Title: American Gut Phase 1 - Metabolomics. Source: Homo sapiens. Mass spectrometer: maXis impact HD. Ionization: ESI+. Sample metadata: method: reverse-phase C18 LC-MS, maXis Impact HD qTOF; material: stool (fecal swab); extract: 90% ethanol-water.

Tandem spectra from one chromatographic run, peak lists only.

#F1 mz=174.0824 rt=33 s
[
174.0816 999
166.0574 34
150.0119 81
125.0676 55
87.0398 83
]

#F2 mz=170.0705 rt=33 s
[
170.0700 999
165.0095 82
163.0318 75
152.0716 72
148.0609 95
122.0386 125
113.0377 75
107.0552 65
104.0286 85
87.0771 62
]

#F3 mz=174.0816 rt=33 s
[
174.0822 999
143.0789 68
104.0682 50
97.0627 43
87.0425 60
]

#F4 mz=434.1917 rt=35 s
[
434.1888 999
392.1845 34
344.1468 41
323.1551 57
306.1314 43
273.0352 35
239.1893 50
226.0705 45
169.1001 193
138.0520 69
]

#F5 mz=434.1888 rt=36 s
[
434.1884 999
418.1834 27
306.1287 61
290.0922 33
257.1929 25
240.1719 33
218.1004 25
201.0701 51
169.0996 82
127.0879 45
]

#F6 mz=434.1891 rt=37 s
[
434.1891 999
392.1737 32
375.1757 20
347.1589 22
323.1576 34
257.2001 24
215.1842 23
169.0973 106
137.0465 19
127.0842 56
]

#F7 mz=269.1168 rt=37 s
[
246.9847 55
213.0501 54
208.1017 84
184.0267 44
176.9818 41
154.0897 54
153.0613 79
153.0417 105
152.0571 999
136.0319 48
]

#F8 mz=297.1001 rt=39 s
[
297.1027 999
279.1353 56
278.8492 77
217.0885 74
202.0400 55
194.0777 92
189.0622 59
166.0708 160
135.1151 61
122.0705 306
]

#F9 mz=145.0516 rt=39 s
[
145.0516 999
131.0429 208
127.0424 144
119.0500 167
113.0706 150
113.0284 294
102.0913 139
99.0252 179
90.0539 173
86.0948 144
]

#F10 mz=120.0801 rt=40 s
[
120.0808 999
103.0499 178
96.9940 35
95.0437 59
]

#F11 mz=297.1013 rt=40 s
[
297.1014 790
279.1043 96
266.0764 62
207.1891 76
196.0972 66
188.1183 102
166.0725 257
148.1179 88
123.0767 86
122.0710 999
]

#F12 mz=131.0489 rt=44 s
[
131.0507 51
114.0936 106
113.9614 39
112.0905 51
104.0596 75
103.0533 999
86.0953 294
84.9589 75
84.0790 68
]

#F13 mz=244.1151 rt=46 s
[
244.1176 991
226.1157 102
214.9268 93
200.1277 123
184.9815 88
167.0938 104
166.0869 143
127.0488 999
120.0794 288
117.0542 368
]

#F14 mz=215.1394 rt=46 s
[
215.1427 967
174.9654 117
171.0927 105
164.0235 91
154.0903 117
138.0069 85
118.0898 88
118.0726 111
116.0694 999
116.0404 82
]

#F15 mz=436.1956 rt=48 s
[
434.1897 999
417.1709 28
392.1756 37
323.1597 22
272.1440 26
257.1988 37
240.1715 31
201.0697 54
169.0979 155
127.0867 51
]

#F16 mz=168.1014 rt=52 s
[
168.0988 999
162.0092 170
154.0419 86
151.0389 86
144.0730 83
143.9925 146
134.9795 122
121.0840 233
102.9729 164
84.9605 250
]

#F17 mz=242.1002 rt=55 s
[
242.1016 999
225.1264 68
219.0875 85
209.0976 60
189.1619 63
181.1306 73
172.0544 58
153.0517 114
116.0693 68
84.0434 87
]

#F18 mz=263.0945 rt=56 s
[
263.0951 999
233.0791 96
222.0715 75
200.0969 67
199.0977 69
191.0466 96
173.0834 83
169.0862 92
150.0919 73
147.0789 90
]

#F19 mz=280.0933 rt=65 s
[
260.1518 141
254.0327 150
251.0824 999
235.1393 230
233.0676 244
225.0665 136
169.1320 141
166.9750 136
151.0620 188
136.0476 141
]

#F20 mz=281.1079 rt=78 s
[
281.1046 999
279.1353 114
167.1437 106
137.0727 90
136.0741 848
124.0875 117
123.0811 175
122.0709 330
116.0714 141
81.0678 133
]

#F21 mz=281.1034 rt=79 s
[
281.1035 999
279.0990 96
266.1158 79
245.1070 115
211.1760 93
210.0430 82
136.0729 610
123.0793 372
116.0732 167
91.0518 134
]

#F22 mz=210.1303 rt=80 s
[
206.0411 426
193.1049 426
193.0900 388
191.1384 462
186.9726 574
185.9854 462
185.0285 314
165.0595 352
148.1073 999
110.0603 407
]

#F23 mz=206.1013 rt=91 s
[
189.0746 79
188.0707 999
160.0911 42
146.0604 242
144.0818 64
143.0722 66
142.0641 35
132.0811 61
118.0637 105
117.0725 30
]

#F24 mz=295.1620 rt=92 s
[
295.1641 999
288.9531 114
277.1781 98
251.9839 101
214.0719 95
212.9782 98
182.1191 95
148.0602 89
120.0752 95
81.0710 140
]

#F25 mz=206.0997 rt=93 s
[
189.0736 154
188.0707 999
159.0923 60
146.0598 390
144.0791 94
142.0650 33
132.0812 168
130.0648 52
118.0657 132
115.0525 44
]

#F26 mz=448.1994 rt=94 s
[
448.2047 999
417.1486 101
377.1337 97
350.1357 97
333.1713 104
285.0149 125
201.1591 97
188.0706 142
173.0820 104
146.1658 111
]

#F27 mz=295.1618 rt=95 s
[
287.0034 916
282.9706 694
244.0517 694
206.0546 722
187.0310 860
174.0113 999
163.0425 750
138.1263 750
114.0945 860
98.0580 666
]

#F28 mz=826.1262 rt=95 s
[
623.0351 129
622.0306 999
456.0014 117
415.9844 92
413.9705 87
206.0990 144
205.0950 270
188.0692 146
159.0909 102
146.0619 142
]

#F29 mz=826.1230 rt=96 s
[
624.0113 73
623.0280 142
622.0277 999
554.4352 50
477.9861 50
428.1664 67
351.0051 43
205.0972 251
188.0667 168
144.0793 44
]

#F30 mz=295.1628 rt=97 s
[
253.0066 586
251.9939 586
244.1000 482
207.0532 551
204.0629 517
191.0156 551
175.0255 517
156.1457 482
97.0478 637
84.0791 999
]

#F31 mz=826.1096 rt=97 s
[
623.0357 119
622.0294 999
540.0103 43
477.9878 44
393.9727 52
205.0995 206
201.1160 40
189.0733 59
188.0716 211
146.0604 65
]

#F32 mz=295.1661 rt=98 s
[
295.1634 999
276.1400 143
275.1425 107
263.0712 107
242.1340 137
233.0410 127
224.2486 150
204.0503 117
171.1374 143
130.0861 192
]

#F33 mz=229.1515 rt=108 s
[
229.1550 797
204.9639 71
186.9535 52
181.9497 39
163.9356 47
149.0185 41
117.0735 102
116.0704 999
87.0985 47
86.0952 681
]

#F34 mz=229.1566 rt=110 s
[
229.1550 604
204.9667 32
185.9986 34
181.9465 74
130.1183 31
117.0688 49
116.0705 999
113.9661 36
95.0511 27
86.0948 573
]

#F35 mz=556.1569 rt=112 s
[
554.2214 123
467.0856 78
332.0597 113
262.1338 90
261.1310 163
221.1475 100
199.0347 85
137.0663 253
136.0609 999
81.0326 78
]

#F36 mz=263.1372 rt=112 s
[
263.1387 322
261.1304 999
252.1075 34
249.1127 30
245.0986 29
219.9598 23
218.0461 26
186.0811 25
163.0672 22
131.0682 23
]

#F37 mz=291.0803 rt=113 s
[
291.0825 409
289.0887 999
272.0739 57
270.1023 64
265.0983 53
259.0735 38
231.0714 70
221.1231 37
182.0820 41
143.1123 41
]

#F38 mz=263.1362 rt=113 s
[
263.1368 295
261.1313 999
248.0052 25
132.0827 21
86.0951 30
]

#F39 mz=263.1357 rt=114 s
[
263.1357 288
261.1310 999
]

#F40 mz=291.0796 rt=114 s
[
289.2105 46
289.0875 999
252.9540 52
251.0857 51
249.0488 35
247.1251 37
233.0809 41
230.1452 54
221.0665 46
151.0139 37
]

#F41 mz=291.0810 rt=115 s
[
291.0816 270
289.0893 999
273.1210 34
249.0416 28
159.0819 35
145.0185 31
136.0777 38
133.0940 27
132.1022 29
123.0446 30
]

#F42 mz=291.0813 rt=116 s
[
289.1363 66
289.0882 999
288.1992 66
271.1730 60
231.1833 58
231.0830 102
205.0164 57
176.0781 53
156.1990 58
147.0417 57
]

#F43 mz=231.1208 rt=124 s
[
231.1197 999
202.0920 62
198.0378 116
173.0847 89
157.1361 70
119.0914 65
113.0241 60
111.0433 76
102.0535 70
86.0972 92
]

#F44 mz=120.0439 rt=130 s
[
120.0451 999
112.9797 49
92.0506 162
]

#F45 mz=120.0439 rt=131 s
[
120.0435 999
110.0611 72
102.0121 117
100.0282 84
96.9950 50
93.0519 62
92.0507 196
79.0214 50
]

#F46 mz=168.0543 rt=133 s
[
168.0549 999
155.0436 49
148.0561 321
148.0248 31
145.0519 36
143.9948 35
139.0530 134
135.0487 40
126.0429 135
123.0466 34
]

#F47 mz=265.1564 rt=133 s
[
246.1453 67
219.1478 57
218.0835 83
173.0799 51
161.0740 50
155.8415 54
120.0806 999
104.0406 52
103.0366 205
84.0812 44
]

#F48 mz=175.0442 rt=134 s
[
175.0445 999
170.0480 32
158.9458 44
156.1003 51
155.0465 446
153.0523 41
146.0422 219
142.0397 52
126.0445 65
113.0182 49
]

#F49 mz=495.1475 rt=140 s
[
495.1496 999
493.2884 50
493.2281 57
454.4388 59
379.0535 49
375.1988 90
337.2124 102
180.0997 371
158.1159 81
142.9392 64
]

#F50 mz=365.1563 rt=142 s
[
365.1560 999
363.1611 109
306.1500 11
305.1545 18
233.0664 10
215.1365 10
207.0535 20
182.0801 18
151.0880 9
86.0978 13
]

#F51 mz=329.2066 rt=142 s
[
327.2011 951
283.1763 85
239.1485 72
221.1379 87
178.1149 58
177.1115 385
134.0886 87
133.0854 999
90.0620 72
89.0589 944
]

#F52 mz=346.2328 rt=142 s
[
344.2294 48
329.2059 45
328.2048 339
327.2013 999
221.1386 48
183.0785 74
177.1125 198
134.0888 40
133.0857 456
89.0587 491
]

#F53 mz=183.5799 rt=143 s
[
165.0958 104
163.0255 127
161.0642 999
148.0561 249
141.9612 115
139.0523 528
131.9705 121
126.0418 138
119.0011 124
113.9626 110
]

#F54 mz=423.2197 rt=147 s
[
423.2221 999
421.1542 129
421.0049 178
405.1693 108
285.1169 67
214.1567 82
213.1200 78
200.1003 73
152.1078 70
93.0852 88
]

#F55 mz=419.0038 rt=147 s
[
419.0050 999
318.9976 68
238.9846 96
237.0271 98
236.9795 84
221.0179 99
219.0178 76
198.9910 77
163.0156 73
145.0024 87
]

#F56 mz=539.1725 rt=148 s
[
539.1740 999
537.1920 72
419.2332 122
405.1725 43
345.0743 46
249.9489 47
137.0818 54
120.0856 49
92.9850 41
83.0525 45
]

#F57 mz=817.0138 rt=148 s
[
422.9997 214
422.0088 101
421.0012 905
420.0037 128
419.0036 999
417.9961 83
416.9954 83
240.9824 56
238.9819 61
221.0187 73
]

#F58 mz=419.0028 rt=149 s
[
419.0021 999
326.9770 84
317.0039 80
238.9834 171
236.9859 105
223.0158 81
221.0185 142
182.9964 94
165.0134 130
163.0171 192
]

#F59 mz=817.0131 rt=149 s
[
424.0028 32
422.9987 199
422.0035 108
421.0008 769
420.0067 109
419.0036 999
417.9903 74
416.9931 69
238.9838 85
221.0181 66
]

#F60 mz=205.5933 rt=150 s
[
189.0426 160
183.0798 926
163.0265 173
161.0651 999
148.0569 117
145.0170 79
139.0510 151
135.0503 61
126.0453 73
119.0015 44
]

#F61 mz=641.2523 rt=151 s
[
373.2334 37
372.2307 171
371.2273 999
272.0302 21
271.0325 120
177.1117 107
156.0113 115
133.0855 235
89.0586 174
]

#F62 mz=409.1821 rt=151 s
[
409.1845 690
407.1891 999
350.1889 20
349.1851 108
]

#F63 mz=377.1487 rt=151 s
[
377.1457 999
244.0871 45
243.0879 383
216.0790 54
200.0788 13
199.0690 17
198.0680 42
187.1056 13
172.0868 99
81.0333 14
]

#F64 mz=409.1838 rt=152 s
[
409.1863 109
407.1885 999
349.1837 121
]

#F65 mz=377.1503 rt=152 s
[
377.1459 999
359.1346 42
244.0897 69
243.0874 399
218.0567 23
217.0755 24
198.0672 70
172.0858 137
170.0698 22
116.0730 29
]

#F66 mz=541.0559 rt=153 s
[
459.2936 28
273.0273 34
272.0329 122
271.0320 999
157.0117 30
156.0110 306
]

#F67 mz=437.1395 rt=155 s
[
437.1350 999
435.2175 388
397.1523 66
379.1139 75
297.0215 68
179.1006 83
166.0618 79
144.0688 68
104.8653 66
101.0588 79
]

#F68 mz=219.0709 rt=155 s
[
219.0721 999
207.1028 125
190.0722 180
168.9929 84
168.0539 253
161.0656 180
155.0480 155
139.0510 82
135.0475 106
129.0378 131
]

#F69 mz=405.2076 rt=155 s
[
405.2093 999
403.1162 84
349.1866 221
347.1632 264
316.1549 84
198.0844 132
195.1286 97
134.1061 97
124.0843 99
111.0777 84
]

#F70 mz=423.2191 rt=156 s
[
423.2211 706
421.1682 999
398.1152 95
374.1873 101
363.1628 99
323.1683 88
293.1125 103
282.1365 85
269.1254 88
174.0717 103
]

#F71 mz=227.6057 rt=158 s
[
208.0961 103
207.0554 298
205.0908 999
189.0438 170
183.0785 414
174.0716 82
163.0272 246
161.0644 566
145.0166 183
139.0513 191
]

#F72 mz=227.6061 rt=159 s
[
225.0668 153
207.0499 265
206.0932 99
205.0919 999
189.0403 144
183.0790 537
163.0283 321
161.0646 454
139.0519 149
121.1017 172
]

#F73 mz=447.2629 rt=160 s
[
447.2642 101
430.2356 170
429.2339 999
393.2083 284
235.1174 75
177.1111 155
133.0857 312
131.0708 77
103.0378 354
89.0588 226
]

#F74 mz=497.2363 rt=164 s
[
497.2367 999
495.2433 595
438.2376 18
437.2376 40
]

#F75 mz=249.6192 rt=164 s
[
233.0694 379
227.1050 999
207.0535 465
205.0921 428
189.0427 235
183.0772 301
181.0385 95
163.0267 249
161.0652 275
145.0160 125
]

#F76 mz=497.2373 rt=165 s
[
497.2392 143
495.2411 999
438.2393 24
437.2367 113
]

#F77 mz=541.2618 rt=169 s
[
541.2625 999
539.2700 20
503.3275 7
327.1626 6
325.1789 8
271.1315 6
182.0809 16
164.0721 7
148.1232 5
89.0579 6
]

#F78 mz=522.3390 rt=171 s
[
520.3328 888
505.3096 63
504.3096 226
503.3067 999
459.2780 38
265.1649 40
221.1377 60
177.1118 197
133.0854 447
89.0588 388
]

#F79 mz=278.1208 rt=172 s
[
278.1186 999
227.1022 113
179.0010 103
168.0532 121
160.0448 132
159.0294 100
155.0474 109
152.0560 163
120.0819 174
119.0971 105
]

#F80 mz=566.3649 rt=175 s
[
566.3649 48
564.3586 999
549.3387 49
548.3352 172
547.3321 731
265.1661 29
221.1379 44
177.1118 149
133.0853 360
89.0588 345
]

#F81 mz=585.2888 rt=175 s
[
585.2899 608
583.2929 999
582.3130 79
526.2906 29
525.2874 142
185.0910 20
]

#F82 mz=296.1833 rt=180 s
[
221.1389 39
177.1139 347
155.0987 119
133.0854 912
124.0800 271
102.0668 219
90.0625 47
89.0586 999
87.0431 43
80.0530 128
]

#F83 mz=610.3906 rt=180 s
[
610.3914 58
608.3853 999
593.3651 29
592.3618 115
591.3589 453
221.1380 30
177.1122 125
133.0855 244
89.0588 223
]

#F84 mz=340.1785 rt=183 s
[
340.1788 999
338.6754 21
338.1728 57
337.6728 15
279.1034 6
177.1091 9
144.0765 7
133.0837 13
126.0898 6
89.0575 17
]

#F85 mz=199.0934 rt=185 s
[
199.0926 999
193.0433 57
188.0503 72
181.1121 126
150.9555 44
149.0114 67
139.1124 64
130.0856 54
114.9686 70
84.0807 72
]

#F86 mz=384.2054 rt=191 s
[
384.2057 999
382.1978 33
381.6974 44
373.7159 22
188.1036 23
177.1127 18
166.0914 36
144.0771 42
133.0845 39
89.0582 57
]

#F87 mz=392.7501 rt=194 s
[
384.2394 160
221.1372 171
199.1256 146
188.1054 185
177.1110 424
166.0889 240
155.0992 91
144.0756 173
133.0851 999
89.0587 942
]

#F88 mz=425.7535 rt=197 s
[
417.7452 218
417.2408 468
276.1566 175
210.1173 328
188.1027 509
177.1123 420
166.0905 295
144.0768 320
133.0848 768
89.0588 999
]

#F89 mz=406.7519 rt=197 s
[
221.1371 138
199.1276 152
177.1120 481
155.0991 302
146.0948 139
133.0849 959
124.0804 169
102.0667 208
89.0590 999
80.0540 138
]

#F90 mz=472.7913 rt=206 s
[
221.1387 192
199.1261 210
193.0497 174
177.1124 676
155.0983 341
133.0849 999
124.0813 179
102.0670 135
89.0586 995
80.0540 119
]

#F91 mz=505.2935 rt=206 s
[
232.1289 179
221.1390 224
210.1175 254
188.1031 284
177.1117 439
166.0916 267
144.0771 194
134.0878 109
133.0849 999
89.0585 751
]

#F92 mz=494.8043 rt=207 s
[
243.1492 134
221.1374 260
199.1265 163
177.1124 766
155.1001 410
133.0861 970
124.0801 159
102.0665 166
89.0592 999
80.0532 111
]

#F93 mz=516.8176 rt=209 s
[
243.1512 112
221.1395 280
199.1257 276
177.1114 583
155.0988 316
133.0854 999
124.0806 104
89.0588 970
87.0427 143
80.0540 114
]

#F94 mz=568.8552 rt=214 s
[
567.2996 209
232.1289 186
221.1388 181
210.1167 245
199.1248 150
188.1041 296
177.1116 599
166.0912 178
133.0852 999
89.0586 708
]

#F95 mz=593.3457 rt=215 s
[
593.3409 147
232.1295 185
221.1402 290
210.1157 260
188.1041 296
177.1121 561
166.0891 198
144.0771 178
133.0856 999
89.0588 815
]

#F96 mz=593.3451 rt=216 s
[
593.3425 184
254.1438 169
232.1307 179
221.1386 288
210.1152 223
188.1043 310
177.1126 606
166.0902 313
133.0853 953
89.0588 999
]

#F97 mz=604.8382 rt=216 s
[
604.8384 999
602.3607 189
601.8596 274
593.3489 138
221.1391 126
193.0499 237
188.1050 128
177.1118 145
133.0856 466
89.0587 309
]

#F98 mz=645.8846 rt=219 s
[
645.8845 999
643.8994 220
643.4050 359
637.8734 222
637.3719 400
635.3953 169
221.1386 186
177.1116 253
133.0850 638
89.0586 616
]

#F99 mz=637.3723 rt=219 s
[
637.3694 136
265.1635 188
254.1446 157
232.1308 284
221.1376 157
177.1121 494
166.0903 187
144.0769 161
133.0847 999
89.0589 905
]

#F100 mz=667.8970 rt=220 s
[
667.8948 999
665.9259 204
665.4226 292
659.8834 270
659.3856 403
276.1557 175
193.0494 296
177.1109 275
133.0859 515
89.0579 600
]
